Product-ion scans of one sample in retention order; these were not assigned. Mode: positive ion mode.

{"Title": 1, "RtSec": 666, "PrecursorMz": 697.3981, "msms": {"697.405": 100,"651.426": 8,"649.354": 9,"524.167": 8,"454.335": 13,"452.320": 8,"397.167": 9,"388.373": 8,"381.245": 9,"380.178": 10,"369.293": 8,"369.244": 8,"341.240": 16,"315.196": 9,"213.185": 13,"212.187": 25,"184.185": 13,"103.067": 8}}

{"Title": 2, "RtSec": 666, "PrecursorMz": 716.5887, "msms": {"578.571": 11,"577.569": 68,"576.559": 51,"575.554": 100,"407.225": 10,"355.149": 11,"353.201": 9,"341.234": 25,"339.314": 12,"265.280": 22,"252.120": 10,"237.246": 16,"215.162": 17,"212.191": 9,"166.083": 9,"153.138": 17,"135.130": 15,"95.097": 10}}

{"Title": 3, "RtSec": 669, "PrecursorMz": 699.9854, "msms": {"698.409": 8,"697.396": 12,"567.434": 7,"563.554": 100,"561.531": 9,"455.335": 4,"454.341": 7,"399.226": 4,"396.260": 5,"387.319": 4,"367.249": 4,"359.096": 4,"357.196": 5,"339.224": 6,"294.290": 6,"212.185": 12,"209.088": 4,"184.197": 5}}

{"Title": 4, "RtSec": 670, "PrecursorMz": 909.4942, "msms": {"909.490": 100,"819.487": 10,"814.366": 7,"778.449": 7,"723.411": 7,"584.557": 7,"553.310": 7,"331.118": 8,"325.130": 7,"309.306": 8,"298.168": 8,"295.278": 7,"265.203": 8,"243.155": 9,"178.027": 8,"173.148": 8,"118.096": 8,"108.097": 7}}

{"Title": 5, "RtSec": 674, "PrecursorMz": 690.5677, "msms": {"552.556": 5,"551.546": 16,"550.543": 45,"549.537": 100,"440.317": 3,"421.270": 7,"381.312": 3,"325.300": 3,"313.299": 5,"311.287": 3,"266.140": 4,"237.243": 7,"212.175": 4,"137.146": 5,"135.129": 3,"121.112": 4,"109.112": 5,"95.095": 8}}

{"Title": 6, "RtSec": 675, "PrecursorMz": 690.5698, "msms": {"551.550": 14,"550.539": 35,"549.536": 100,"440.326": 4,"314.303": 4,"313.296": 4,"311.285": 4,"282.304": 5,"280.287": 4,"237.244": 6,"225.239": 4,"150.150": 3,"135.131": 6,"127.169": 4,"123.127": 6,"121.111": 4}}

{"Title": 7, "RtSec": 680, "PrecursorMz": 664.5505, "msms": {"662.500": 8,"661.520": 8,"622.066": 5,"525.539": 10,"525.333": 6,"524.520": 34,"523.517": 100,"390.222": 6,"343.165": 7,"335.243": 11,"282.303": 5,"254.270": 13,"249.093": 6,"239.261": 10,"221.245": 6,"212.231": 9,"211.222": 13,"109.108": 7}}

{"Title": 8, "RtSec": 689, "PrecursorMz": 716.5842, "msms": {"578.570": 22,"577.575": 42,"576.554": 57,"575.553": 100,"341.240": 5,"313.306": 7,"280.291": 9,"269.157": 7,"266.278": 6,"265.272": 10,"237.245": 13,"212.185": 6,"187.090": 5,"164.017": 7,"149.143": 5,"135.129": 9,"123.129": 11,"97.107": 6}}

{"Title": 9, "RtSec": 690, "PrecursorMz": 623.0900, "msms": {"623.092": 100,"558.069": 36,"541.060": 11,"540.056": 88,"478.035": 36,"476.037": 22,"458.021": 9,"456.031": 20,"416.010": 15,"414.017": 16,"395.999": 8,"394.004": 22,"351.995": 11,"349.995": 6,"331.983": 12,"290.952": 7,"289.969": 8,"287.971": 7}}

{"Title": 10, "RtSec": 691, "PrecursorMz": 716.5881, "msms": {"714.981": 6,"578.577": 24,"577.570": 80,"576.561": 54,"575.556": 100,"311.281": 7,"308.319": 9,"280.286": 13,"265.276": 20,"237.245": 6,"219.228": 7,"197.097": 7,"164.022": 8,"149.140": 7,"135.128": 10,"133.101": 7,"111.128": 8,"97.112": 7}}

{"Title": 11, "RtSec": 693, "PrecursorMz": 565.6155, "msms": {"531.372": 7,"311.337": 12,"310.340": 100,"309.354": 7,"299.331": 31,"283.309": 16,"282.305": 54,"282.209": 6,"281.323": 20,"259.069": 6,"242.158": 7,"233.177": 6,"226.101": 6,"221.095": 9,"165.106": 6,"153.064": 7,"142.959": 7,"111.017": 8}}

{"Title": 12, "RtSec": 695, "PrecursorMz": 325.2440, "msms": {"325.243": 100,"323.286": 6,"323.181": 5,"306.154": 5,"295.177": 5,"291.124": 5,"285.270": 6,"279.162": 5,"270.983": 5,"266.146": 5,"233.155": 5,"210.241": 6,"196.106": 6,"181.078": 5,"149.115": 6,"127.128": 6,"124.126": 5,"101.108": 5}}

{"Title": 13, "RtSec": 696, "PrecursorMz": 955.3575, "msms": {"955.361": 15,"921.933": 7,"749.565": 8,"687.176": 6,"686.160": 9,"642.124": 5,"563.548": 9,"556.043": 6,"555.072": 13,"554.058": 100,"468.227": 6,"462.073": 5,"394.367": 6,"310.227": 5,"295.293": 6,"241.099": 5,"147.116": 8,"103.083": 7}}

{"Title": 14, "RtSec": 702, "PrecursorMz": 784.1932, "msms": {"784.194": 100,"702.836": 5,"563.548": 3,"556.053": 5,"555.060": 7,"497.241": 3,"435.310": 4,"286.194": 11,"237.019": 4,"231.152": 5,"229.126": 7,"226.175": 3,"221.128": 4,"214.134": 4,"185.096": 10,"183.143": 6,"156.090": 6,"117.116": 4}}

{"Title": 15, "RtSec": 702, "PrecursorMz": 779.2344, "msms": {"777.703": 7,"777.603": 31,"777.395": 11,"777.121": 8,"684.427": 7,"559.588": 6,"554.057": 100,"364.282": 6,"359.062": 7,"355.098": 13,"312.216": 7,"297.125": 8,"271.085": 7,"251.188": 7,"223.084": 10,"177.130": 7,"175.095": 6,"103.082": 9}}

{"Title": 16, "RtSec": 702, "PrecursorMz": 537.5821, "msms": {"535.364": 4,"461.317": 14,"353.178": 4,"299.326": 13,"299.076": 5,"285.307": 4,"285.074": 5,"284.313": 5,"283.305": 20,"282.305": 100,"281.322": 18,"267.052": 5,"256.280": 5,"223.087": 4,"201.145": 4,"193.100": 6,"136.097": 4,"103.135": 3}}

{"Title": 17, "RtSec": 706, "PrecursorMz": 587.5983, "msms": {"587.600": 100,"586.087": 8,"585.596": 7,"585.426": 7,"584.329": 8,"499.324": 6,"465.342": 6,"435.303": 6,"375.256": 6,"365.139": 7,"341.216": 8,"306.284": 6,"305.272": 24,"267.226": 7,"254.064": 6,"215.158": 7,"144.093": 7,"131.094": 7}}

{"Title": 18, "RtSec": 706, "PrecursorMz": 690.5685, "msms": {"554.071": 5,"552.546": 3,"551.552": 16,"550.539": 42,"549.538": 100,"454.337": 3,"313.307": 8,"311.291": 4,"282.306": 5,"280.289": 5,"239.258": 12,"237.243": 8,"219.231": 6,"149.147": 4,"109.112": 4,"97.109": 4,"95.094": 4}}

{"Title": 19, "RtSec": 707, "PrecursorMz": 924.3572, "msms": {"445.160": 12,"430.125": 8,"429.131": 26,"373.119": 11,"372.133": 17,"371.132": 51,"361.061": 9,"360.060": 11,"359.059": 31,"357.102": 24,"356.107": 31,"355.105": 100,"341.054": 11,"299.091": 30,"285.036": 10,"239.109": 8,"223.082": 17,"167.074": 8}}

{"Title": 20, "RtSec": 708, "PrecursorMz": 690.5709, "msms": {"644.496": 3,"552.553": 6,"551.550": 10,"550.542": 39,"549.538": 100,"313.309": 7,"299.298": 3,"280.286": 5,"239.256": 5,"219.231": 5,"149.143": 6,"135.132": 5,"109.109": 4,"95.094": 5}}

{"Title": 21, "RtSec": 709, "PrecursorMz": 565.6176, "msms": {"563.640": 3,"563.463": 5,"563.389": 4,"563.327": 6,"562.437": 4,"436.201": 3,"328.368": 7,"327.372": 19,"311.347": 11,"310.337": 63,"309.357": 7,"299.338": 12,"295.168": 3,"283.305": 14,"282.305": 100,"281.323": 18,"270.068": 3,"99.057": 5}}

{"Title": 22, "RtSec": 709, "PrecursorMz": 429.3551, "msms": {"429.359": 100,"427.280": 8,"387.227": 7,"384.215": 6,"382.278": 4,"375.251": 4,"319.334": 5,"249.179": 6,"249.140": 4,"240.163": 5,"227.086": 4,"222.183": 4,"221.166": 4,"149.107": 4,"139.091": 4,"137.080": 4,"109.114": 4,"100.057": 4}}

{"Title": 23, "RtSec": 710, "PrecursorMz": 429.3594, "msms": {"429.358": 100,"427.330": 8,"337.363": 5,"337.247": 5,"315.154": 4,"311.325": 6,"299.172": 5,"265.174": 6,"221.186": 4,"211.143": 5,"173.093": 8,"163.091": 4,"157.140": 5,"137.082": 12,"136.122": 4,"109.107": 5,"108.101": 6,"96.016": 4}}

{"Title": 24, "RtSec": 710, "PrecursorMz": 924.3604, "msms": {"445.162": 16,"430.127": 17,"429.129": 53,"373.120": 18,"372.134": 19,"371.135": 39,"360.058": 19,"359.062": 39,"357.102": 20,"356.101": 51,"355.103": 100,"341.051": 17,"300.090": 19,"299.091": 34,"285.040": 18,"281.074": 14,"225.060": 18,"223.083": 28}}

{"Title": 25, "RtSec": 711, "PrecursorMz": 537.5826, "msms": {"535.353": 5,"518.299": 5,"462.321": 5,"461.314": 8,"309.976": 5,"299.336": 18,"299.081": 5,"287.040": 5,"285.040": 6,"283.312": 13,"283.057": 7,"282.305": 100,"239.226": 4,"233.175": 5,"195.116": 5,"167.076": 5,"153.054": 4,"133.008": 5}}

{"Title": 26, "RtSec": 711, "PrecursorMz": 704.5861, "msms": {"565.554": 4,"564.556": 44,"563.554": 100,"429.128": 5,"360.062": 4,"359.058": 8,"357.102": 5,"356.107": 5,"355.101": 17,"325.305": 5,"299.091": 9,"294.305": 7,"285.034": 8,"239.259": 9,"225.063": 8,"223.085": 6,"167.070": 4,"135.126": 4}}

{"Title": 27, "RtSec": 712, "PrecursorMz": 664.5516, "msms": {"647.596": 7,"571.292": 6,"524.520": 47,"523.519": 100,"495.306": 6,"365.137": 5,"359.069": 6,"312.108": 7,"265.161": 7,"257.118": 5,"239.259": 10,"239.116": 8,"225.241": 8,"211.232": 8,"149.099": 5,"136.073": 12,"109.113": 11,"97.037": 6}}

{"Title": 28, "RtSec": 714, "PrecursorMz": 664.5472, "msms": {"662.487": 6,"524.522": 39,"523.518": 100,"491.739": 7,"395.285": 7,"366.194": 6,"365.220": 8,"319.262": 6,"282.306": 6,"254.271": 7,"213.123": 6,"211.221": 17,"193.133": 7,"193.104": 10,"165.022": 6,"152.158": 9,"136.075": 8,"103.133": 6}}

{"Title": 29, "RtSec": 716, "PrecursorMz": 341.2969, "msms": {"341.297": 100,"339.134": 4,"338.321": 4,"294.196": 5,"277.217": 4,"237.021": 6,"231.018": 5,"225.141": 6,"209.132": 5,"201.132": 5,"192.067": 4,"184.108": 5,"174.090": 4,"171.052": 5,"168.116": 5,"104.133": 6,"99.016": 5,"98.069": 4}}

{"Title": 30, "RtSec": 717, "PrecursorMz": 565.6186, "msms": {"563.394": 4,"328.369": 5,"327.367": 13,"312.345": 7,"311.341": 17,"310.339": 100,"309.356": 10,"300.338": 6,"299.334": 15,"296.174": 4,"284.315": 9,"283.306": 28,"282.305": 86,"281.955": 3,"281.321": 12,"267.292": 3,"239.156": 3,"115.131": 3}}

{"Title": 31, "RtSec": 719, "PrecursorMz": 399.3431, "msms": {"399.345": 100,"397.463": 4,"397.252": 7,"337.266": 5,"336.256": 5,"291.194": 6,"271.106": 4,"214.183": 4,"209.105": 4,"203.089": 4,"193.143": 5,"185.160": 3,"167.084": 3,"163.085": 3,"142.097": 4,"122.080": 4,"99.051": 3,"95.071": 4}}

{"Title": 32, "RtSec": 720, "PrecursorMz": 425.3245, "msms": {"425.324": 100,"423.334": 3,"423.171": 3,"422.411": 3,"368.214": 2,"333.151": 2,"323.077": 2,"322.202": 2,"318.251": 2,"310.172": 2,"280.180": 2,"171.101": 3,"171.033": 2,"154.883": 4,"151.125": 2,"138.132": 2,"128.094": 2,"104.019": 2}}

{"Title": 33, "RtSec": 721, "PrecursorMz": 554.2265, "msms": {"373.118": 11,"371.135": 14,"357.104": 13,"356.102": 33,"355.103": 85,"303.047": 15,"301.087": 12,"300.088": 18,"299.088": 100,"286.035": 13,"285.036": 46,"281.078": 18,"267.022": 13,"227.056": 9,"226.063": 14,"225.063": 74,"224.084": 15,"223.084": 78}}

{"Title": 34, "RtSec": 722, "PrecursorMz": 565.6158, "msms": {"563.421": 4,"531.174": 3,"477.251": 4,"328.365": 9,"327.364": 14,"311.346": 15,"310.339": 82,"309.356": 16,"300.337": 3,"299.334": 12,"283.305": 13,"282.305": 100,"281.320": 17,"223.112": 4,"196.176": 6}}

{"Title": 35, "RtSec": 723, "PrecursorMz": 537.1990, "msms": {"535.430": 8,"485.343": 7,"461.320": 15,"375.120": 7,"357.106": 7,"355.104": 35,"304.049": 9,"300.111": 7,"299.338": 7,"299.082": 8,"285.036": 14,"283.310": 20,"282.304": 100,"281.324": 14,"269.007": 9,"267.025": 8,"225.067": 25,"223.086": 12}}

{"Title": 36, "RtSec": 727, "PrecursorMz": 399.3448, "msms": {"399.346": 100,"397.330": 7,"380.136": 3,"354.223": 2,"353.260": 3,"336.262": 10,"329.187": 2,"292.198": 3,"236.133": 2,"232.151": 2,"200.091": 2,"167.088": 2,"165.097": 3,"154.891": 2,"130.063": 2,"125.035": 2,"116.081": 2}}

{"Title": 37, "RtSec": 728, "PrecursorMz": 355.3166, "msms": {"355.312": 100,"353.258": 7,"337.348": 7,"312.165": 6,"311.234": 6,"310.164": 9,"308.181": 8,"295.176": 8,"292.224": 6,"223.099": 6,"210.128": 6,"206.097": 6,"196.100": 9,"191.116": 9,"180.153": 7,"121.113": 14,"121.076": 7,"103.083": 9}}

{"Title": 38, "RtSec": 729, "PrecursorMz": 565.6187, "msms": {"348.181": 3,"327.368": 24,"311.344": 22,"310.338": 100,"309.356": 16,"300.332": 10,"299.329": 18,"283.305": 12,"282.304": 83,"281.322": 18,"265.167": 3,"248.048": 4,"193.096": 4,"149.108": 3,"137.148": 4,"137.110": 6,"123.053": 6,"115.085": 4}}

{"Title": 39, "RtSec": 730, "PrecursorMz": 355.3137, "msms": {"355.312": 100,"353.314": 7,"353.192": 6,"338.939": 10,"321.059": 6,"308.154": 13,"298.247": 7,"282.324": 6,"258.125": 6,"243.040": 6,"218.082": 6,"211.117": 6,"155.094": 8,"149.142": 6,"142.097": 6,"137.140": 8,"127.090": 9,"103.085": 8}}

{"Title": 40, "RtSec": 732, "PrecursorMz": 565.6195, "msms": {"565.618": 9,"477.262": 5,"423.226": 6,"367.254": 8,"327.365": 28,"311.339": 23,"310.337": 100,"309.352": 15,"299.328": 16,"284.318": 5,"283.304": 30,"282.303": 96,"281.320": 24,"233.046": 5,"229.164": 6,"183.121": 5,"121.075": 5,"115.134": 5}}

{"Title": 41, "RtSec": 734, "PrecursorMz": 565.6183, "msms": {"563.361": 5,"562.418": 4,"477.266": 4,"475.328": 4,"328.369": 8,"327.362": 23,"311.344": 19,"310.336": 87,"309.364": 6,"300.331": 5,"299.338": 28,"283.311": 18,"282.303": 100,"281.317": 8,"257.115": 4,"211.118": 4,"205.140": 5,"97.111": 5}}

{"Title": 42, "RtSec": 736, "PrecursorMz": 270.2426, "msms": {"270.246": 13,"231.156": 9,"230.155": 19,"226.176": 17,"225.181": 100,"224.147": 15,"207.168": 12,"180.139": 12,"179.134": 12,"168.120": 44,"167.132": 8,"167.075": 8,"148.093": 8,"140.118": 35,"128.123": 8,"115.003": 11,"98.067": 10,"95.091": 8}}

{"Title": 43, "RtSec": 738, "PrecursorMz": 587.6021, "msms": {"558.053": 100,"476.027": 55,"419.141": 47,"414.232": 43,"332.985": 41,"325.333": 60,"322.004": 39,"291.160": 39,"267.117": 47,"249.132": 39,"203.118": 41,"159.077": 40,"146.104": 46,"133.104": 48,"124.047": 47,"123.049": 55,"109.112": 50,"99.054": 53}}

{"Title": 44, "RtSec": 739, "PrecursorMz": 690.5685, "msms": {"688.662": 7,"653.072": 7,"611.435": 6,"551.541": 27,"550.549": 34,"549.601": 7,"549.539": 100,"318.317": 6,"292.157": 7,"280.294": 11,"237.239": 8,"231.058": 8,"219.230": 12,"207.111": 6,"153.137": 6,"111.129": 7,"97.113": 6,"95.093": 12}}

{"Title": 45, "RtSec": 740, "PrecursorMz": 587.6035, "msms": {"587.608": 100,"585.606": 7,"572.421": 6,"558.064": 6,"494.066": 7,"417.417": 6,"400.279": 7,"380.198": 6,"343.166": 7,"282.298": 7,"255.145": 7,"245.143": 7,"221.151": 7,"217.138": 8,"209.097": 6,"183.155": 6,"152.167": 6,"123.052": 8}}

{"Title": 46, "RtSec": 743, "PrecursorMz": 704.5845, "msms": {"565.563": 24,"564.557": 45,"563.552": 100,"489.315": 7,"360.068": 6,"359.052": 9,"357.113": 6,"356.100": 18,"355.101": 44,"345.038": 6,"299.084": 12,"294.305": 7,"285.043": 10,"268.024": 6,"225.092": 7,"223.084": 6,"149.061": 7,"135.130": 6}}

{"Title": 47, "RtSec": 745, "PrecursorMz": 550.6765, "msms": {"550.680": 100,"548.587": 2,"548.424": 2,"506.257": 2,"361.251": 2,"355.102": 2,"305.146": 2,"299.326": 2,"251.149": 1,"241.073": 2,"225.065": 1,"213.127": 1,"197.102": 2,"137.112": 2,"137.063": 1,"127.083": 2,"103.131": 1,"97.035": 2}}

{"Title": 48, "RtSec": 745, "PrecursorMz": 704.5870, "msms": {"565.563": 14,"564.558": 33,"563.553": 100,"429.130": 10,"361.061": 9,"357.103": 9,"356.108": 15,"355.099": 20,"325.299": 10,"301.083": 9,"299.084": 8,"285.032": 9,"269.007": 9,"225.064": 9,"223.081": 26,"209.058": 8,"167.072": 9,"109.108": 8}}

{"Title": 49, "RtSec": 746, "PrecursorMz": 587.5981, "msms": {"587.597": 100,"585.126": 6,"549.969": 5,"547.397": 7,"447.024": 5,"363.021": 5,"325.982": 6,"308.151": 6,"270.164": 6,"265.128": 6,"247.090": 6,"241.135": 5,"225.062": 5,"189.068": 6,"154.108": 5,"132.077": 5,"118.105": 6,"109.111": 8}}

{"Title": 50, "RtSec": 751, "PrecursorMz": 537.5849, "msms": {"535.368": 4,"489.364": 4,"308.123": 4,"300.333": 6,"299.342": 4,"285.043": 4,"283.308": 28,"282.303": 100,"281.320": 14,"273.058": 5,"249.088": 4,"221.127": 4,"220.056": 4,"209.100": 4,"205.097": 5,"150.067": 4,"137.148": 4,"124.096": 4}}

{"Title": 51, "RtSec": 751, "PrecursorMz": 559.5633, "msms": {"559.567": 100,"556.350": 4,"526.227": 4,"518.319": 5,"495.044": 4,"365.071": 4,"350.121": 4,"323.113": 4,"305.269": 4,"240.973": 4,"207.082": 4,"205.205": 5,"175.161": 5,"173.088": 6,"163.083": 4,"136.075": 5,"126.116": 5,"111.088": 4}}

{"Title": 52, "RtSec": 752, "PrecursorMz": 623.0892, "msms": {"623.087": 100,"558.066": 27,"541.061": 18,"540.057": 76,"479.029": 8,"478.031": 40,"476.035": 25,"458.019": 6,"456.030": 18,"416.019": 14,"414.018": 13,"396.004": 7,"394.007": 22,"331.983": 12,"329.987": 10,"289.969": 8,"287.978": 7,"269.961": 7}}

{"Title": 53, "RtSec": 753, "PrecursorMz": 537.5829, "msms": {"535.514": 3,"506.347": 3,"462.334": 3,"461.306": 4,"423.155": 3,"300.331": 3,"299.329": 16,"285.308": 3,"283.309": 27,"283.055": 4,"282.306": 100,"281.319": 17,"277.185": 3,"193.105": 3,"140.102": 3,"140.077": 5,"139.120": 3,"133.101": 5}}

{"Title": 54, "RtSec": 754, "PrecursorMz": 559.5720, "msms": {"559.574": 100,"557.387": 5,"557.322": 4,"488.489": 4,"488.416": 4,"472.173": 5,"462.370": 4,"359.112": 4,"353.203": 4,"349.195": 4,"315.090": 4,"288.038": 4,"285.152": 4,"270.169": 4,"267.126": 4,"225.077": 5,"219.079": 5,"110.109": 5}}

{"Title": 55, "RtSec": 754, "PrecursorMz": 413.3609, "msms": {"413.364": 100,"351.230": 5,"315.055": 6,"303.152": 6,"277.091": 6,"266.165": 6,"249.280": 5,"249.033": 5,"235.154": 7,"209.184": 6,"197.098": 6,"191.041": 6,"174.987": 5,"173.100": 5,"165.031": 5,"139.105": 7,"133.112": 5,"107.094": 6}}

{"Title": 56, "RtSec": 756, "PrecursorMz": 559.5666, "msms": {"559.569": 100,"557.455": 3,"539.070": 4,"518.323": 5,"497.219": 3,"477.290": 4,"471.353": 3,"389.289": 3,"356.107": 3,"314.199": 4,"301.088": 4,"287.967": 3,"283.255": 4,"270.142": 3,"196.099": 3,"173.100": 3,"135.090": 3,"96.057": 4}}

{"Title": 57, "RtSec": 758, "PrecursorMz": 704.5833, "msms": {"564.549": 24,"563.552": 100,"429.133": 21,"371.131": 12,"360.058": 12,"359.064": 32,"357.100": 14,"356.099": 37,"355.104": 59,"341.043": 10,"299.089": 38,"285.040": 13,"281.084": 12,"233.243": 11,"225.059": 29,"223.083": 30,"177.125": 11,"123.054": 13}}

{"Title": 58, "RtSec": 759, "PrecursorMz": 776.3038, "msms": {"445.162": 12,"430.133": 16,"429.123": 16,"373.115": 17,"372.142": 12,"371.134": 31,"359.063": 44,"357.102": 16,"356.105": 32,"355.101": 100,"345.012": 13,"301.083": 22,"300.090": 15,"299.088": 51,"297.111": 15,"285.036": 12,"225.064": 13,"223.084": 34}}

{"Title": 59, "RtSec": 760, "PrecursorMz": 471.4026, "msms": {"471.407": 100,"469.259": 6,"409.203": 8,"407.307": 6,"340.216": 6,"318.053": 6,"290.127": 9,"213.137": 6,"201.040": 6,"195.121": 6,"193.102": 8,"184.032": 6,"176.131": 6,"173.144": 8,"169.059": 7,"153.118": 6,"118.099": 7,"100.045": 6}}

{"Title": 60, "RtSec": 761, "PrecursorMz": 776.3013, "msms": {"430.126": 10,"429.136": 22,"373.108": 14,"372.139": 14,"371.134": 24,"360.066": 11,"359.062": 54,"358.104": 13,"356.102": 35,"355.103": 100,"299.089": 43,"297.107": 18,"285.037": 22,"281.082": 9,"239.114": 9,"224.087": 10,"223.083": 42,"167.069": 15}}

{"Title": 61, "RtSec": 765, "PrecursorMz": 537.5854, "msms": {"300.338": 4,"299.332": 26,"283.307": 26,"282.303": 100,"281.318": 12}}

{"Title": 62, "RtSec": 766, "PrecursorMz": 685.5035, "msms": {"682.549": 61,"682.311": 96,"665.521": 61,"602.636": 71,"571.432": 73,"523.502": 81,"425.210": 59,"393.190": 68,"359.057": 100,"336.191": 61,"309.153": 58,"255.009": 61,"248.014": 63,"245.170": 65,"230.071": 84,"199.009": 62,"154.985": 86,"123.056": 70}}

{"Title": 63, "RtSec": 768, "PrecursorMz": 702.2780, "msms": {"563.555": 49,"429.129": 20,"375.125": 10,"371.129": 9,"359.057": 44,"357.094": 23,"356.104": 22,"355.101": 100,"303.044": 13,"301.090": 12,"300.086": 11,"299.086": 45,"297.100": 9,"285.038": 14,"227.059": 12,"225.062": 32,"224.090": 25,"223.082": 32}}

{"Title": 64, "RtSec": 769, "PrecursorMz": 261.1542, "msms": {"261.155": 100,"232.170": 7,"230.065": 13,"229.051": 8,"196.105": 8,"190.152": 8,"182.079": 6,"172.111": 6,"167.126": 6,"164.120": 6,"161.110": 8,"157.121": 5,"153.084": 9,"146.078": 8,"145.081": 8,"107.096": 8,"103.019": 8,"97.079": 6}}

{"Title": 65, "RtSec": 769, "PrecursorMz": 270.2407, "msms": {"255.140": 6,"227.167": 10,"226.163": 43,"225.179": 100,"224.147": 11,"213.137": 6,"207.166": 20,"181.063": 6,"169.102": 19,"168.117": 45,"167.130": 11,"152.124": 8,"151.103": 6,"149.119": 6,"140.118": 17,"126.102": 11,"122.101": 9,"98.069": 6}}

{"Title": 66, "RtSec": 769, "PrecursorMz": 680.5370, "msms": {"678.517": 8,"678.482": 8,"677.508": 7,"664.510": 22,"663.521": 36,"635.329": 8,"609.444": 19,"608.456": 32,"607.446": 78,"553.386": 12,"552.381": 18,"551.379": 100,"496.311": 36,"495.311": 85,"440.248": 6,"439.237": 19,"383.176": 6,"245.080": 7}}

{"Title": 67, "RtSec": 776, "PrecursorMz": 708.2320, "msms": {"708.234": 100,"663.517": 19,"432.129": 19,"431.130": 16,"374.133": 18,"373.130": 20,"372.134": 19,"371.134": 21,"361.057": 19,"360.060": 17,"359.055": 14,"357.100": 50,"356.103": 35,"355.100": 31,"301.087": 22,"225.080": 19,"224.081": 16,"223.080": 25}}

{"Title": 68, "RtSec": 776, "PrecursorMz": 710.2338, "msms": {"710.244": 17,"708.236": 77,"707.232": 100,"664.521": 5,"663.513": 6,"608.458": 6,"607.445": 20,"551.379": 12,"495.312": 12,"439.245": 5,"432.118": 6,"359.094": 6,"357.102": 4,"356.099": 4,"355.104": 5,"301.084": 6,"225.062": 8,"223.081": 5}}

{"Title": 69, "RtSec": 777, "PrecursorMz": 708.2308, "msms": {"708.238": 100,"664.511": 16,"663.530": 25,"564.552": 15,"432.130": 25,"431.125": 20,"430.121": 15,"429.124": 16,"374.130": 17,"373.131": 35,"371.138": 20,"360.061": 17,"359.118": 15,"358.097": 22,"357.102": 31,"356.101": 27,"301.088": 17,"224.086": 23}}

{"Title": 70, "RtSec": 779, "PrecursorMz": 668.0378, "msms": {"665.445": 35,"653.599": 22,"622.080": 29,"608.443": 23,"509.456": 25,"475.238": 25,"407.347": 22,"389.279": 26,"371.279": 29,"349.289": 30,"313.243": 22,"291.248": 31,"205.130": 24,"175.151": 100,"166.097": 22,"157.116": 22,"140.084": 24,"117.099": 65}}

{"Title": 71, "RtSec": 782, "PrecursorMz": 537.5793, "msms": {"535.459": 3,"393.231": 3,"374.055": 3,"300.333": 4,"299.332": 22,"284.319": 6,"283.307": 28,"282.304": 100,"281.326": 10,"273.124": 3,"273.073": 3,"222.133": 5,"180.085": 3,"168.996": 3}}

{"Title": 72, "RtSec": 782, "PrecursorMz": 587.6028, "msms": {"587.601": 100,"585.057": 7,"560.393": 8,"528.020": 7,"457.236": 7,"371.207": 7,"321.207": 6,"305.186": 6,"297.154": 6,"255.224": 9,"241.247": 6,"226.034": 8,"222.083": 7,"207.107": 8,"170.083": 10,"158.963": 7,"115.088": 8,"109.105": 7}}

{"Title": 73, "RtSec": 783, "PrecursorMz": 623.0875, "msms": {"623.089": 100,"621.468": 7,"558.064": 28,"541.067": 8,"540.057": 79,"479.031": 6,"478.030": 32,"476.032": 11,"456.032": 23,"416.999": 6,"416.028": 6,"414.007": 10,"394.007": 23,"331.977": 10,"309.976": 6,"292.955": 7,"289.971": 9,"269.958": 7}}

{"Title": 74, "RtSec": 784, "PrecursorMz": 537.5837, "msms": {"535.287": 4,"486.387": 3,"485.357": 4,"461.341": 3,"299.339": 23,"284.311": 5,"283.308": 22,"282.304": 100,"281.319": 13,"279.280": 3,"250.074": 3,"201.042": 4,"165.106": 3,"165.022": 4,"125.068": 4,"124.097": 4,"107.097": 5,"107.062": 3}}

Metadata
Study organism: Colostethus panamansis
Instrument: maXis
Study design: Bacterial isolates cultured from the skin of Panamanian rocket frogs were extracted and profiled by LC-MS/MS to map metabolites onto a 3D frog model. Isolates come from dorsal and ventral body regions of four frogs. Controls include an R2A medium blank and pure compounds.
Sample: extract: ethyl acetate; medium: R2A broth; setting: ventral skin
Data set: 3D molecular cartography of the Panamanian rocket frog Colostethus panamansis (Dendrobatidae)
